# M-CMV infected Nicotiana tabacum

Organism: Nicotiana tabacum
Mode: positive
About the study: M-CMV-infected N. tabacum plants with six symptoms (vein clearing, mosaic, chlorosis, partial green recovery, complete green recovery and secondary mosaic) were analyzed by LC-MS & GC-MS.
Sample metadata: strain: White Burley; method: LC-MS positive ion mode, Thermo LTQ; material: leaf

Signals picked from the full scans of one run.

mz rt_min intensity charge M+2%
406.3 3.86 1.2e4 - -
125.0 3.86 1.2e4 - -
347.4 3.86 1.1e4 - -
319.2 3.86 3.3e4 - -
186.1 3.86 3.3e4 - -
259.1 3.86 3.0e4 - -
361.3 3.86 2.6e4 - -
383.4 3.86 1.8e4 - -
103.1 3.86 1.8e4 - -
382.5 3.86 1.3e4 - -
188.1 3.87 2.8e4 - -
390.3 3.87 2.1e4 - -
387.5 3.87 1.8e4 - -
760.0 3.87 1.1e4 - -
393.4 3.88 3.9e4 1 -
389.3 3.88 3.9e4 - -
388.1 3.88 3.2e4 - -
390.6 3.88 2.8e4 - -
445.4 3.88 2.5e4 - -
160.3 3.89 2.2e4 - -
446.3 3.89 2.2e4 - -
316.1 3.89 2.1e4 - -
397.4 3.89 1.9e4 - -
321.3 3.89 1.7e4 - -
398.3 3.89 1.4e4 - -
338.3 3.89 1.3e4 - -
821.2 3.89 3.1e4 1 -
823.3 3.89 1.7e4 1 -
843.4 3.89 1.1e4 - -
313.2 3.90 1.1e4 - -
474.5 3.90 1.1e4 - -
479.4 3.91 5.1e4 1 -
473.8 3.91 4.7e4 - -
501.4 3.91 1.1e4 - -
477.5 3.92 4.2e4 - -
232.0 3.92 3.1e4 - -
456.6 3.92 3.0e4 - -
478.5 3.92 2.4e4 - -
483.1 3.92 2.0e4 - -
453.2 3.92 1.9e4 - -
